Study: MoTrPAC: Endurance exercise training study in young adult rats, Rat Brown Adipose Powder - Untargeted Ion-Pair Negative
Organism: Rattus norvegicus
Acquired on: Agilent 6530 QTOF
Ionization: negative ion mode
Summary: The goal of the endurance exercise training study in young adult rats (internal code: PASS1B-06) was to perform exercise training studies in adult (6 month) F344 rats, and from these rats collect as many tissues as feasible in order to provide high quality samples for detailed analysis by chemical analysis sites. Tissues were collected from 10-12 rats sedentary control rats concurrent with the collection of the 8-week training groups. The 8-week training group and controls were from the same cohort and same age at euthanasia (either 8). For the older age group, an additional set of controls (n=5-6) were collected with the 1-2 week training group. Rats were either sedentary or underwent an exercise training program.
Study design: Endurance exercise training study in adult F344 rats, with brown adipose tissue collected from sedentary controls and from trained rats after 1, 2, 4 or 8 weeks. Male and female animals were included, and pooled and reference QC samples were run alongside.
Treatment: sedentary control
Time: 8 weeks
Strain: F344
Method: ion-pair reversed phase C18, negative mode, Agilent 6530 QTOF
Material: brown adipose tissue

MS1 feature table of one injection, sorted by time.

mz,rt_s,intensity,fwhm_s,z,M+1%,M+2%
868.063,943,2.5e3,13,-,-,-
253.217,944,9.8e3,6,1,25,-
631.472,944,7.0e3,4,1,35,-
760.586,944,5.0e3,5,-,-,-
396.147,944,4.1e3,36,-,-,-
1138.185,944,3.7e3,6,1,31,-
481.124,944,3.1e3,5,-,-,-
626.350,944,2.7e3,8,-,-,-
411.252,945,1.1e4,5,1,33,-
798.275,945,9.8e3,7,1,34,13
713.297,945,8.6e3,6,1,33,9
883.253,945,7.8e3,6,1,30,-
810.600,945,5.5e3,8,1,46,19
1053.206,945,5.4e3,5,-,-,-
968.229,945,5.3e3,6,1,31,-
565.287,945,4.9e3,6,1,21,-
374.274,945,4.6e3,5,-,-,-
544.283,945,4.3e3,43,-,-,-
802.599,945,3.9e3,6,1,58,-
384.312,945,3.2e3,6,-,-,-
650.265,945,2.9e3,6,-,-,-
387.287,945,2.6e3,5,-,-,-
437.278,945,2.6e3,7,-,-,-
621.335,946,1.1e4,6,-,-,-
852.612,946,9.5e3,4,1,58,18
628.320,946,9.1e3,6,-,-,-
805.440,946,5.3e3,5,1,55,21
622.349,946,4.3e3,5,-,-,-
625.345,946,2.7e3,7,-,-,-
409.270,946,2.6e3,4,-,-,-
667.357,947,9.1e3,6,1,38,-
664.382,947,8.0e3,6,1,34,-
1066.705,947,7.4e3,5,1,65,22
1151.682,947,4.7e3,6,1,50,17
1010.240,948,1.4e4,9,1,37,10
1095.217,948,1.0e4,10,1,40,14
1180.195,948,8.7e3,10,1,29,14
1193.693,948,8.2e3,5,1,73,34
494.299,948,5.8e3,95,-,-,-
790.597,948,3.5e3,6,1,54,-
349.236,948,3.0e3,5,-,-,-
834.531,948,2.9e3,9,1,44,-
464.313,949,6.1e3,6,-,-,-
352.211,949,3.7e3,6,-,-,-
623.527,949,3.3e3,4,-,-,-
466.320,949,2.5e3,7,-,-,-
952.403,950,8.5e3,6,1,46,20
431.314,950,3.2e3,5,-,-,-
435.348,951,2.8e3,3,-,-,-
1092.720,951,2.8e3,6,1,57,32
488.317,951,2.7e3,4,-,-,-
824.291,952,1.0e4,6,1,27,11
654.336,952,9.0e3,7,1,48,-
739.313,952,8.4e3,6,1,30,-
909.268,952,7.0e3,6,1,29,16
994.245,952,4.5e3,7,1,49,-
602.350,952,3.8e3,4,-,-,-
611.372,952,3.8e3,7,1,40,-
1164.200,952,3.5e3,6,-,-,-
410.162,952,3.1e3,37,-,-,-
1079.224,953,3.5e3,7,1,43,-
877.498,953,2.9e3,6,1,59,-
610.374,953,2.6e3,8,-,-,-
486.876,954,1.0e4,24,-,-,-
250.145,954,4.3e3,4,-,-,-
450.300,954,4.1e3,6,1,30,-
715.417,954,3.6e3,6,1,43,-
576.369,954,2.5e3,20,-,-,-
390.226,955,9.5e3,5,1,25,-
744.288,955,9.4e3,5,1,37,-
829.265,955,9.0e3,4,1,38,-
1032.369,955,9.0e3,6,1,48,12
387.252,955,8.3e3,5,1,29,-
914.243,955,5.3e3,4,1,32,-
999.219,955,4.7e3,4,-,-,-
821.449,955,4.4e3,6,1,70,27
1084.198,955,4.2e3,4,-,-,-
1054.350,955,2.6e3,6,1,67,-
161.093,955,2.5e3,8,-,-,-
820.220,956,9.8e3,4,-,-,-
905.198,956,8.5e3,4,-,-,-
990.176,956,6.7e3,4,-,-,-
489.357,956,4.7e3,7,1,34,-
491.320,956,3.9e3,8,1,40,27
390.312,956,2.9e3,7,-,-,-
735.243,957,1.2e4,5,1,30,-
486.380,957,7.5e3,7,1,35,-
961.628,957,6.0e3,3,1,49,-
457.330,957,3.5e3,5,-,-,-
1088.652,958,1.2e4,4,1,57,23
828.613,958,8.1e3,9,1,46,15
1075.713,958,6.8e3,5,1,56,23
543.304,958,5.4e3,5,-,-,-
1173.628,958,4.7e3,4,1,72,28
848.548,958,2.5e3,15,-,-,-
835.549,959,6.1e3,5,1,32,16
143.992,959,5.3e3,13,-,-,-
562.357,959,5.2e3,7,1,32,-
437.268,959,3.0e3,9,1,40,-
568.363,960,1.3e4,6,-,-,-
